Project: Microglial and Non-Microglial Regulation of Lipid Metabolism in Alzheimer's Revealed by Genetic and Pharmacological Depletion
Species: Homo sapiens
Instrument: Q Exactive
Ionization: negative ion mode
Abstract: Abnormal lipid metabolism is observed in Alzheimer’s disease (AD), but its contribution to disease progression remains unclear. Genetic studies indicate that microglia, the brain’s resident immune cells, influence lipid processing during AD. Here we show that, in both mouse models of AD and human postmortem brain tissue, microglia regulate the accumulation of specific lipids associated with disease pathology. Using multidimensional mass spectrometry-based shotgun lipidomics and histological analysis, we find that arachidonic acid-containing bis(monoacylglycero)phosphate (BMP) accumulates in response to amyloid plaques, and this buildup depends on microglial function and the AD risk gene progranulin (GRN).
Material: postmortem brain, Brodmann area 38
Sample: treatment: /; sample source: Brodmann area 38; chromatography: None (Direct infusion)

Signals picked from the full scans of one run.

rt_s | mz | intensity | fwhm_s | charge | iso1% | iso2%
55 | 892.923 | 3.3e4 | 5 | - | - | -
55 | 955.556 | 3.1e4 | 15 | - | - | -
56 | 821.546 | 4.1e4 | 5 | - | - | -
56 | 580.320 | 2.5e4 | 4 | - | - | -
57 | 763.545 | 2.4e4 | 8 | - | - | -
58 | 728.506 | 3.4e4 | 6 | - | - | -
58 | 595.883 | 4.1e4 | 9 | - | - | -
58 | 944.797 | 3.1e4 | 4 | - | - | -
58 | 723.450 | 3.0e4 | 13 | - | - | -
58 | 876.615 | 2.4e4 | 4 | - | - | -
60 | 581.272 | 4.0e4 | 3 | - | - | -
60 | 978.544 | 3.3e4 | 4 | - | - | -
61 | 785.510 | 4.5e4 | 25 | - | - | -
61 | 881.492 | 2.9e4 | 4 | - | - | -
61 | 558.308 | 2.7e4 | 6 | - | - | -
61 | 632.324 | 2.6e4 | 4 | - | - | -
61 | 711.361 | 5.1e4 | 27 | - | - | -
61 | 583.452 | 3.8e4 | 5 | - | - | -
61 | 774.500 | 3.2e4 | 9 | - | - | -
61 | 560.330 | 2.9e4 | 4 | - | - | -
61 | 603.246 | 2.4e4 | 8 | - | - | -
62 | 765.303 | 4.4e4 | 20 | - | - | -
62 | 759.460 | 3.3e4 | 5 | - | - | -
62 | 759.494 | 2.6e4 | 3 | - | - | -
62 | 753.292 | 2.3e4 | 7 | - | - | -
63 | 957.781 | 6.4e4 | 9 | - | - | -
63 | 591.224 | 6.4e4 | 17 | - | - | -
63 | 576.281 | 6.4e4 | 6 | 2 | 40 | -
63 | 974.821 | 6.2e4 | 14 | - | - | -
63 | 678.398 | 5.8e4 | 30 | - | - | -
63 | 722.464 | 5.7e4 | 7 | - | - | -
63 | 678.459 | 5.6e4 | 8 | - | - | -
63 | 826.545 | 5.5e4 | 4 | - | - | -
63 | 907.526 | 5.4e4 | 7 | - | - | -
63 | 770.499 | 5.3e4 | 17 | - | - | -
63 | 598.355 | 4.7e4 | 6 | - | - | -
63 | 854.491 | 4.5e4 | 7 | - | - | -
63 | 623.292 | 4.3e4 | 39 | - | - | -
63 | 970.931 | 4.2e4 | 12 | - | - | -
63 | 886.499 | 4.0e4 | 7 | - | - | -
